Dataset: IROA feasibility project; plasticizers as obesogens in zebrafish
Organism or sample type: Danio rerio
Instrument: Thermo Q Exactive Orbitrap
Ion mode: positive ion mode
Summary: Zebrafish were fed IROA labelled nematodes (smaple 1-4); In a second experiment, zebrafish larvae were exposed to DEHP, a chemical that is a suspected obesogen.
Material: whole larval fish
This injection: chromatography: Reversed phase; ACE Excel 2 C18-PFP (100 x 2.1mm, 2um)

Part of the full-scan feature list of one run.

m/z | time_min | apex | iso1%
207.110 | 7.65 | 3.4e6 | -
230.098 | 7.65 | 3.0e6 | 18
423.243 | 7.65 | 1.3e6 | 19
190.083 | 7.65 | 9.1e5 | -
125.083 | 7.65 | 4.1e5 | -
208.116 | 7.65 | 1.1e8 | 18
191.089 | 7.65 | 3.0e7 | 13
167.012 | 7.65 | 1.7e6 | -
79.018 | 7.65 | 1.5e6 | -
155.090 | 7.65 | 8.6e5 | -
214.127 | 7.65 | 8.0e5 | -
162.110 | 7.65 | 7.0e5 | 11
126.092 | 7.65 | 6.4e5 | -
132.077 | 7.65 | 5.4e5 | -
147.066 | 7.65 | 4.9e5 | 5
154.114 | 7.65 | 4.0e5 | -
157.063 | 7.65 | 3.6e5 | -
134.093 | 7.65 | 3.5e5 | -
216.133 | 7.66 | 2.2e8 | 0
199.108 | 7.66 | 5.4e7 | 0
215.130 | 7.66 | 2.0e7 | -
205.097 | 7.66 | 1.1e7 | 12
238.115 | 7.66 | 5.8e6 | -
83.060 | 7.66 | 5.5e6 | -
198.104 | 7.66 | 5.1e6 | -
188.070 | 7.66 | 3.1e6 | 11
217.130 | 7.66 | 1.5e6 | -
169.125 | 7.66 | 1.3e6 | -
431.259 | 7.66 | 1.3e6 | -
70.012 | 7.66 | 9.1e5 | -
141.110 | 7.66 | 7.7e5 | -
254.089 | 7.66 | 5.7e5 | -
237.113 | 7.66 | 5.3e5 | -
139.095 | 7.66 | 1.3e6 | -
170.109 | 7.66 | 4.4e5 | -
220.116 | 7.66 | 7.7e5 | 17
228.133 | 7.67 | 1.6e6 | -
70.012 | 7.67 | 9.2e5 | -
99.531 | 7.68 | 7.6e6 | -
158.961 | 7.68 | 9.1e5 | -
100.033 | 7.68 | 5.4e5 | -
258.143 | 7.82 | 3.9e5 | -
138.091 | 7.85 | 1.2e6 | 8
130.159 | 7.86 | 1.1e6 | 8
198.107 | 7.90 | 2.8e7 | 8
83.061 | 7.90 | 1.7e6 | 6
168.562 | 7.90 | 8.0e5 | 12
140.068 | 7.90 | 9.5e5 | -
180.070 | 7.90 | 9.3e5 | 15
82.537 | 7.90 | 5.9e5 | -
228.133 | 7.94 | 3.7e5 | -
216.138 | 7.97 | 4.7e5 | 15
155.118 | 8.03 | 6.5e5 | 9
228.133 | 8.13 | 3.3e7 | -
220.116 | 8.13 | 1.6e7 | 16
227.130 | 8.13 | 3.0e6 | -
83.061 | 8.13 | 2.9e6 | 6
111.039 | 8.13 | 2.7e6 | -
153.111 | 8.13 | 2.5e6 | 1
217.097 | 8.13 | 1.4e6 | 13
146.093 | 8.13 | 1.2e6 | 8
219.110 | 8.13 | 5.2e5 | -
229.140 | 8.13 | 3.7e5 | -
181.125 | 8.13 | 4.5e5 | -
271.115 | 8.35 | 4.7e5 | 13
91.027 | 8.38 | 9.9e5 | -
295.114 | 8.42 | 4.4e5 | 13
271.115 | 8.44 | 5.9e5 | 11
129.007 | 8.51 | 9.0e5 | -
171.992 | 8.51 | 4.6e5 | -
150.023 | 8.51 | 3.5e5 | 16
134.045 | 8.51 | 3.7e7 | 4
178.035 | 8.51 | 5.8e6 | 6
256.079 | 8.51 | 5.0e6 | 10
138.013 | 8.51 | 3.9e6 | -
149.521 | 8.51 | 3.8e6 | 1
83.060 | 8.51 | 2.7e6 | 6
116.034 | 8.51 | 2.3e6 | 5
132.029 | 8.51 | 1.8e6 | 4
88.039 | 8.51 | 1.5e6 | 3
160.024 | 8.51 | 1.4e6 | 6
197.008 | 8.51 | 1.0e6 | 12
213.018 | 8.51 | 4.9e5 | 7
200.017 | 8.51 | 4.3e5 | 7
74.024 | 8.51 | 4.1e5 | -
175.013 | 8.51 | 3.9e5 | 12
127.526 | 8.51 | 3.9e5 | -
147.018 | 8.51 | 3.7e5 | -
116.018 | 8.51 | 3.5e5 | -
88.023 | 8.52 | 4.4e5 | -
283.115 | 8.53 | 4.2e5 | 15
140.068 | 8.54 | 6.4e5 | 6
81.521 | 8.55 | 2.7e6 | -
157.086 | 8.57 | 4.6e5 | 10
148.052 | 8.57 | 3.6e5 | -
70.012 | 8.60 | 8.5e5 | -
90.526 | 8.63 | 1.5e7 | -
81.521 | 8.63 | 2.7e6 | -
92.522 | 8.63 | 3.9e5 | -
271.115 | 8.66 | 5.1e5 | 10
329.156 | 8.70 | 3.8e5 | 15
167.083 | 8.72 | 5.6e6 | 6
111.020 | 8.72 | 9.4e5 | 1
189.065 | 8.72 | 8.7e5 | -
139.052 | 8.72 | 3.7e5 | -
212.118 | 8.74 | 4.1e5 | 13
110.020 | 8.77 | 1.5e6 | -
81.521 | 8.78 | 2.7e6 | -
185.115 | 8.79 | 7.7e6 | 8
208.190 | 8.79 | 4.5e5 | 10
163.133 | 8.79 | 8.6e6 | 9
107.070 | 8.79 | 9.8e5 | 4
180.159 | 8.79 | 9.2e5 | 9
83.061 | 8.80 | 1.3e6 | -
70.012 | 8.83 | 8.4e5 | -
81.521 | 8.84 | 2.8e6 | -
82.537 | 8.86 | 5.1e5 | -
239.088 | 8.93 | 6.7e5 | 11
271.115 | 8.93 | 4.6e5 | 12
217.107 | 8.93 | 3.8e5 | 12
81.521 | 9.15 | 3.0e6 | -
81.521 | 9.21 | 2.9e6 | -
171.101 | 9.24 | 1.0e6 | 10
155.059 | 9.24 | 7.5e5 | 14
189.112 | 9.24 | 5.8e5 | 10
81.521 | 9.25 | 3.0e6 | -
70.012 | 9.28 | 8.1e5 | -
183.078 | 9.34 | 5.0e5 | 7
171.149 | 9.37 | 1.4e6 | 10
208.155 | 9.37 | 7.7e5 | 10
191.128 | 9.37 | 3.5e6 | 11
213.109 | 9.37 | 3.4e6 | 10
101.060 | 9.37 | 1.4e6 | 8
131.106 | 9.37 | 5.7e5 | 8
70.012 | 9.41 | 7.9e5 | -
81.521 | 9.44 | 3.0e6 | -
81.521 | 9.47 | 3.0e6 | -
81.521 | 9.52 | 2.8e6 | -
81.521 | 9.57 | 2.9e6 | -
218.211 | 9.60 | 8.8e5 | 14
81.521 | 9.63 | 3.0e6 | -
81.521 | 9.66 | 3.0e6 | -
81.521 | 9.72 | 2.9e6 | -
233.078 | 9.78 | 7.2e5 | 13
81.521 | 9.84 | 3.0e6 | -
81.521 | 9.90 | 2.9e6 | -
81.521 | 9.91 | 3.0e6 | -
81.521 | 9.93 | 2.9e6 | -
111.039 | 10.01 | 3.5e6 | -
182.081 | 10.01 | 9.7e7 | 10
165.054 | 10.01 | 9.7e6 | 10
136.076 | 10.01 | 6.8e6 | 9
226.070 | 10.01 | 6.5e6 | 11
83.060 | 10.01 | 5.5e6 | 5
173.539 | 10.01 | 4.4e6 | 16
180.065 | 10.01 | 3.8e6 | 10
153.026 | 10.01 | 3.7e6 | 10
123.044 | 10.01 | 1.3e6 | 7
151.544 | 10.01 | 1.2e6 | 15
245.045 | 10.01 | 1.1e6 | 23
119.049 | 10.01 | 8.0e5 | 9
79.018 | 10.01 | 6.2e5 | -
147.044 | 10.01 | 6.1e5 | 10
304.114 | 10.02 | 5.6e6 | 14
162.031 | 10.02 | 3.9e6 | 14
223.049 | 10.02 | 8.3e5 | 23
140.036 | 10.02 | 5.8e5 | -
74.060 | 10.02 | 4.1e5 | -
79.018 | 10.06 | 4.3e5 | -
81.521 | 10.07 | 2.9e6 | -
81.521 | 10.23 | 3.1e6 | -
70.013 | 10.23 | 7.4e5 | -
102.034 | 10.32 | 1.8e7 | -
81.521 | 10.32 | 3.1e6 | -
79.018 | 10.36 | 3.9e5 | -
102.535 | 10.38 | 1.5e6 | -
94.045 | 10.39 | 7.3e5 | -
81.521 | 10.50 | 3.0e6 | -
104.030 | 10.55 | 4.8e5 | -
81.521 | 10.56 | 3.1e6 | -
244.190 | 10.58 | 2.3e6 | 14
226.180 | 10.58 | 1.1e6 | 15
140.068 | 10.58 | 6.6e5 | -
266.172 | 10.58 | 5.1e5 | 13
427.264 | 10.61 | 5.0e5 | 23
227.164 | 10.64 | 6.2e5 | 15
167.070 | 10.70 | 1.8e6 | 10
81.521 | 10.79 | 2.8e6 | -
126.554 | 10.88 | 1.8e6 | 1
112.076 | 10.88 | 1.1e6 | 6
124.052 | 10.88 | 4.0e5 | -
130.086 | 10.89 | 2.8e7 | 6
132.102 | 10.89 | 1.6e7 | 6
176.092 | 10.89 | 8.1e6 | 7
83.060 | 10.89 | 3.0e6 | 6
135.559 | 10.89 | 2.1e6 | 1
158.081 | 10.89 | 1.5e6 | 7
254.136 | 10.89 | 1.1e6 | 13
147.068 | 10.89 | 1.1e6 | -
86.097 | 10.89 | 9.4e5 | 6
